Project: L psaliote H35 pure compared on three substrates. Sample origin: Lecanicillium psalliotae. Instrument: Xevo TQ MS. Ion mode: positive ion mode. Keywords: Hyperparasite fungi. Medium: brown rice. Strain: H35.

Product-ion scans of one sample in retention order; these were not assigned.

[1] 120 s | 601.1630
MAJOR (above 25% of base peak)	145.0056	171.0272	213.0385	303.0147	359.0371	377.0486	385.0538	389.0479	397.0480	427.0618	445.0723	463.0800	505.0959
MODERATE (5-25%)	334.0320	336.0336	415.0490	463.0632	463.1056

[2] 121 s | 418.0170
MAJOR (above 25% of base peak)	173.0059	187.0428	201.0057	211.0494	217.0554	277.0815	286.0826	303.0127	305.0493	321.0179	321.0887	331.0123	335.0385	347.0271	358.9972	361.0098	377.0059	379.0074

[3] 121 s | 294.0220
MAJOR (above 25% of base peak)	111.0420	128.9623	132.9582	147.0655	161.9876	171.0606	174.9712	182.9762	188.9839	191.0336	200.9839	202.9911	212.9837	231.0000	261.0071	262.0157	275.0568	276.0611

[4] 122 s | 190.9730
MAJOR (above 25% of base peak)	83.0134	98.9735	107.0551	128.0273	130.9925	136.0681	153.0286	158.0402	161.0377	162.0408	163.0409	165.1276	166.0439	174.0248	174.0347	174.1867	175.0358	176.0481

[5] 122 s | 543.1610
MAJOR (above 25% of base peak)	111.0435	145.0083	157.0065	171.0206	174.9669	199.0163	201.0341	203.0172	213.0325	229.0271	231.0457	259.0370	261.0056	274.0602	277.0446	303.0112	489.1246	505.0438

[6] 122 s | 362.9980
MAJOR (above 25% of base peak)	166.0507	182.9760	303.0190	317.0203	321.0164	345.0180
MODERATE (5-25%)	128.9626	145.0086	171.1507	183.1096	188.9808	261.0072	261.0294	265.1251	286.0964	293.0200	346.0194	346.0333

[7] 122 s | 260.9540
MAJOR (above 25% of base peak)	112.9922	133.0021	150.0112	162.0427	171.0267	176.9616	202.9250	207.0600	215.0205	217.0303	218.9942	223.0593	225.0372	236.0624	237.0755	243.0448	243.0644	244.0724

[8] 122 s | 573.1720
MAJOR (above 25% of base peak)	321.0219	367.0714
MODERATE (5-25%)	153.0569	174.9642	200.9890	227.9609	278.0682	303.0208	307.0460	324.0646	325.0604	368.0695	379.0805	381.0655	411.0211	428.1926	446.0334	537.1240

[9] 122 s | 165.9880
MAJOR (above 25% of base peak)	150.0555
MODERATE (5-25%)	94.0660	148.0384	151.0574

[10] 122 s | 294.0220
MAJOR (above 25% of base peak)	188.9837	247.0648	275.0573	276.0600
MODERATE (5-25%)	83.0456	87.9552	111.0431	114.9441	146.9710	174.9688	186.9700	191.0346	201.0535	219.0652	246.9969	247.0514	248.0623	279.0805

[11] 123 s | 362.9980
MAJOR (above 25% of base peak)	166.0534	265.1239	321.0208	345.0196	349.0165
MODERATE (5-25%)	72.0823	170.9816	171.1471	173.0410	182.9795	202.0391	204.1264	260.9940	267.1168	277.0279	286.0778	291.0075	301.0224

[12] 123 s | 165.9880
MAJOR (above 25% of base peak)	150.0552
MODERATE (5-25%)	94.0648	122.0590	148.0394	151.0572
MINOR (below 5%)	106.0640

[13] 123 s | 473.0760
MAJOR (above 25% of base peak)	172.8616	174.9642	216.0829	224.9984	234.9648	289.0813	293.0262	303.0130	303.9536	391.0799	401.0880	412.0421	428.0664	429.0332	429.0716	458.0687	458.1036	459.0526

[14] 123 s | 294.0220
MAJOR (above 25% of base peak)	219.0633	275.0520	276.0648	277.1060
MODERATE (5-25%)	132.0594	171.0257	181.0450	185.0060	191.0340	197.0422	201.0606	247.0522	248.0659	252.0433	252.9971	253.0315	255.0155	276.0506

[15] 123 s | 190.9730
MAJOR (above 25% of base peak)	130.0111	135.0462	151.9993	153.0097	174.0353	176.0491
MODERATE (5-25%)	103.0526	107.0473	130.0448	130.9882	143.0259	145.0204	149.9726	156.1421	164.0716	172.0197	174.0633	178.0189

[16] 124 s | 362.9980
MAJOR (above 25% of base peak)	166.0539	265.1194	321.0194	345.0186
MODERATE (5-25%)	72.0819	74.0225	85.0330	142.9797	149.0244	171.1499	201.1196	237.0396	259.0535	301.0213	316.9685	319.0352	325.0035	346.0342

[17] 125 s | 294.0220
MAJOR (above 25% of base peak)	275.0553
MODERATE (5-25%)	136.0618	150.0209	169.0447	181.0483	191.0227	191.0324	194.9535	201.0577	237.0291	247.0519	247.0686	261.0431	276.0080	276.0578	277.0294	277.0984	278.1042

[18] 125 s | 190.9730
MAJOR (above 25% of base peak)	132.0593	135.0431	158.0402	176.0494
MODERATE (5-25%)	67.0484	79.0536	83.0141	107.0457	114.0477	141.9582	148.0562	149.0380	150.0555	160.0445	163.0379	164.0333	181.0007
MINOR (below 5%)	130.0482

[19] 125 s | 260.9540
MAJOR (above 25% of base peak)	99.1019	145.0291	152.0491	169.0428	176.0547	179.0283	199.9960	201.1259	208.0364	215.0410	222.0145	224.0058	242.0601	243.2186	248.0687
MODERATE (5-25%)	133.0011	176.1126	215.0531

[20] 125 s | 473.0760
MAJOR (above 25% of base peak)	222.0063	275.9993	276.0525	305.0383	346.9922	400.0580	401.0765	403.0643	405.0511	413.0712	415.9467	416.0453	429.0721	431.0688	431.0878	456.0841	457.0661
MODERATE (5-25%)	159.8783

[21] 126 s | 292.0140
MAJOR (above 25% of base peak)	275.0561
MODERATE (5-25%)	191.0361	192.0387	204.0421	207.0247	207.0782	218.0528	219.0641	235.0611	236.0650	246.0522	247.0624	248.0778	264.0618	265.0672	276.0530	276.0657	277.0408

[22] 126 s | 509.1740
MAJOR (above 25% of base peak)	509.1698
MODERATE (5-25%)	342.0639	361.1231	370.9926	377.0444	398.1790	402.0033	404.0915	405.0172	418.1120	419.0639	445.0554	472.0679	473.0650	491.0520	492.1068	492.9814	493.1661

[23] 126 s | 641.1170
MAJOR (above 25% of base peak)	398.4428	413.0395	520.9567	521.0203	549.0460	549.0707	577.0576	579.0640	589.0435	589.0661	605.0220	605.0448	605.0674	607.0597	623.0435	623.0660	624.0699	625.0715

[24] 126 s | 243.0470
MAJOR (above 25% of base peak)	70.0664	166.0531	180.0628	202.1708	226.0882
MODERATE (5-25%)	71.0489	131.0256	138.0645	158.0787	181.0501	191.0638	199.0159	199.1183	201.0337	201.0936	224.0798	225.0346	226.0296

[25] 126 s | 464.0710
MAJOR (above 25% of base peak)	213.0364	244.0484	251.8941	293.0816	321.0122	322.0226	332.0988	335.0313	349.0291	377.0093	380.9956	390.0729	391.0349	403.0529	408.0868	425.0763	436.0833	464.0750

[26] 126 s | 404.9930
MAJOR (above 25% of base peak)	345.0164	364.0317
MODERATE (5-25%)	273.0330	288.9924	289.0275	301.0281	317.0229	319.0352	321.0110	321.0272	330.9955	335.0405	346.0219	346.9923	347.0264	349.0149	356.9820	363.0278

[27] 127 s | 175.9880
MAJOR (above 25% of base peak)	67.0443	72.9843	88.0415	96.9634	106.9920	109.9674	113.0172	116.9769	120.0419	130.0676	148.0538	158.0105	158.0476	158.0566	160.0408	160.0584	160.0744	165.0420

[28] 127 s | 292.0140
MAJOR (above 25% of base peak)	246.0799	275.0546
MODERATE (5-25%)	136.0606	186.0581	191.0336	207.0609	208.0337	219.0654	236.0699	247.0654	248.0454	250.1034	252.0460	256.0670	264.0581	265.0654	274.0672	276.0588

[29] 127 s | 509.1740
MAJOR (above 25% of base peak)	220.0793	303.0109	311.0156	322.0259	327.0376	334.0230	341.0213	343.0790	388.0937	390.0114	390.0755	397.1683	403.0590	403.0854	404.1013	433.0592	476.1158	492.9885

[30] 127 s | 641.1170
MAJOR (above 25% of base peak)	313.9536	521.0594	522.0351	549.0583	579.0629	605.0526	607.0616	623.0576
MODERATE (5-25%)	364.1129	437.1091	445.4743	456.0105	465.0415	521.0217	561.0616	577.0562	595.0667	625.0694

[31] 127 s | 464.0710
MAJOR (above 25% of base peak)	204.0212	288.1698	293.0213	293.0685	321.0053	321.0237	335.0364	348.9964	377.0111	378.0487	391.0638	403.0663	404.0671	405.9746	428.0419	436.0756	447.0468	448.0417

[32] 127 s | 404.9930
MAJOR (above 25% of base peak)	345.0168	363.0282
MODERATE (5-25%)	139.0477	153.0553	261.0017	273.0246	289.0250	301.0287	303.0018	307.0382	317.0244	321.0189	335.0387	336.9958	346.0205	346.9880	349.0166	373.1021

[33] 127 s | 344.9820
MAJOR (above 25% of base peak)	104.0736	206.0743	215.9930	218.0930	228.0855	242.0949	245.1092	261.9836	266.0997	271.0613	299.0169	300.0968	300.2154	303.0134	305.0246	308.0132	328.1076	330.0643

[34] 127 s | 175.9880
MAJOR (above 25% of base peak)	89.0389	96.9586	106.9904	107.0463	109.0717	115.0344	116.9747	116.9825	135.0335	147.0612	149.0253	149.0507	149.0793	152.0485	157.9996	158.0607	160.0285	160.0735

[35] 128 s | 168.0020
MAJOR (above 25% of base peak)	150.0536
MODERATE (5-25%)	88.9795	94.0635	122.0624	128.9505	129.0119	130.0113	151.0611	153.0469
MINOR (below 5%)	147.0195	152.0638

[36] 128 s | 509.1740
MAJOR (above 25% of base peak)	297.9382	305.0256	317.0328	344.0655	349.0371	349.1497	352.0359	353.0007	376.1380	419.0556	429.9550	431.0464	449.0958	462.1007	472.0493	472.0757	474.0936	490.0894

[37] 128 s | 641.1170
MAJOR (above 25% of base peak)	579.0715	589.0556	605.0502	606.0609	607.0664	623.0670
MODERATE (5-25%)	124.0494	216.9744	263.9770	403.1474	549.0569	551.0812	578.0673	584.0718	595.0605	607.0436	608.0769	626.0757

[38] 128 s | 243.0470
MAJOR (above 25% of base peak)	180.0621
MODERATE (5-25%)	138.0633	153.9894	158.0775	159.0243	162.0511	166.0512	181.0479	181.0665	184.0778	187.0183	210.0341	224.0912	226.0323	229.1162
MINOR (below 5%)	168.0521	179.9884	203.0172

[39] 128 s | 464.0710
MAJOR (above 25% of base peak)	249.0372	291.0432	293.0238	335.0258	349.0068	418.1025	419.0522	431.0497	447.0367	447.1275
MODERATE (5-25%)	303.0782	306.0538	321.0095	336.1251	360.0398	369.0572	404.0619	417.0869

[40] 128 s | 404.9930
MAJOR (above 25% of base peak)	317.0258	321.0192	345.0168	346.0178	363.0283
MODERATE (5-25%)	175.0486	178.0250	215.9784	273.0292	275.0561	275.9936	290.0307	301.0214	322.0410	348.9970	349.0125	351.9848	373.1069

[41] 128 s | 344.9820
MAJOR (above 25% of base peak)	228.0851	245.1122	302.0642	327.1548
MODERATE (5-25%)	104.0733	140.0723	173.0107	184.0586	196.0899	206.0766	224.0814	231.9928	236.0526	273.0217	304.0247	305.0254	328.1138	328.1605

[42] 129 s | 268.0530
MAJOR (above 25% of base peak)	136.0616
MODERATE (5-25%)	124.0371	137.0616	177.0378	178.0496	222.0320	226.0284	228.0363	250.0333	252.0460
MINOR (below 5%)	160.0377	180.0091	183.9939	222.0163	252.0860

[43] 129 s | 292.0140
MAJOR (above 25% of base peak)	214.0538	246.0783	256.0617	275.0550
MODERATE (5-25%)	109.0626	132.0099	146.0255	153.0552	172.0444	184.0405	184.0792	186.0554	210.0567	228.0702	230.0475	247.0577	247.0829	249.9899

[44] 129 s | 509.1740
MAJOR (above 25% of base peak)	217.9656	222.0560	282.9737	290.0386	291.0356	317.0119	346.9853	359.0289	364.0293	377.9734	385.0143	391.0616	401.0399	406.1109	419.0527	420.0494	444.0841	470.0479

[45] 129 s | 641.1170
MAJOR (above 25% of base peak)	332.0356	387.0207	502.1029	578.0602	589.0483	605.0441	623.0650
MODERATE (5-25%)	71.0982	254.0612	521.0384	521.0634	549.0728	577.0556	579.0730	602.0500	607.0483	607.0770	624.0717

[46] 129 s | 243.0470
MAJOR (above 25% of base peak)	180.0635	184.0094
MODERATE (5-25%)	143.1004	144.0259	144.0956	164.0712	175.0195	181.0681	183.2035	184.0528	184.0772	185.0062	186.0583	202.0632	207.0284	210.0609	227.0278	229.0372

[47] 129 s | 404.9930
MAJOR (above 25% of base peak)	345.0173	363.0289
MODERATE (5-25%)	194.0538	247.0320	275.9867	289.0294	291.0315	301.0154	317.0181	318.0224	321.0104	321.0291	335.0309	345.1378	346.0080	346.0284	349.0130	367.0272

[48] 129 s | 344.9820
MAJOR (above 25% of base peak)	206.0807	228.0823	228.0937	245.1106	327.1537
MODERATE (5-25%)	104.0696	109.0311	140.0724	163.0709	184.0632	192.0743	208.0754	243.1982	249.0399	261.0003	302.9648	309.1485	328.1534

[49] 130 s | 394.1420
MAJOR (above 25% of base peak)	166.0725	262.1299
MODERATE (5-25%)	83.0489	136.0631	263.1313
MINOR (below 5%)	264.1104

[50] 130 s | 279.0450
MAJOR (above 25% of base peak)	201.0450
MODERATE (5-25%)	136.0626	196.9541	202.0515	237.9801

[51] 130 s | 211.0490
MAJOR (above 25% of base peak)	134.0601	152.0710
MODERATE (5-25%)	140.0704	153.0724	171.0253	192.0376
MINOR (below 5%)	151.0867

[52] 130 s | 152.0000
MAJOR (above 25% of base peak)	134.0606
MODERATE (5-25%)	91.0501	110.0333	113.9623	124.0772	125.0465	135.0291	135.0623	136.0393	137.0325
MINOR (below 5%)	79.0444	136.0117

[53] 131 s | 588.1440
MAJOR (above 25% of base peak)	456.0792	457.0852
MODERATE (5-25%)	136.0625
MINOR (below 5%)	218.0722

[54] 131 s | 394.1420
MAJOR (above 25% of base peak)	262.1291	264.1110
MODERATE (5-25%)	83.0482	166.0703	222.0976	232.0803	263.1339	303.0120	305.0294	321.0158	359.0349
MINOR (below 5%)	127.0733	333.0175

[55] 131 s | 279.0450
MAJOR (above 25% of base peak)	136.0611	196.9523	201.0454	237.9791
MODERATE (5-25%)	214.9642	241.0255
MINOR (below 5%)	137.0680	197.9519	202.0471	238.9825	250.0649

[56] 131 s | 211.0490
MAJOR (above 25% of base peak)	134.0598	152.0706	170.9906	192.0363
MODERATE (5-25%)	60.9856	140.0717	151.0833	151.0937	152.9774	153.0735	168.0126	169.0082	169.0487	171.0267	172.0207	194.0407	194.0665	196.9819

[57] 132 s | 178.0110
MAJOR (above 25% of base peak)	133.0530	134.0538	136.0619	137.9776	138.0533	145.0285	147.0593	149.0640	149.0800	150.0767	159.0530	160.0791	162.0798
MODERATE (5-25%)	96.9580	97.9642	107.0620	151.0363	159.0642

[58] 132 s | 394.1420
MAJOR (above 25% of base peak)	262.1292	264.1075	321.0162
MODERATE (5-25%)	127.0735	166.0674	188.0307	188.0939	204.1261	260.0619	263.1299	265.1133	292.9912	349.0187	359.0238	361.0146	377.0051	377.0488	394.1429

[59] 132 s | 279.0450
MAJOR (above 25% of base peak)	136.0620

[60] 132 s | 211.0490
MAJOR (above 25% of base peak)	152.9794	170.9857	192.0381
MODERATE (5-25%)	93.0571	99.0023	131.9325	134.0681	142.9045	152.0668	152.1783	153.0140	169.0061	170.0416	171.0210	171.1371	189.0000	194.0434	211.0466
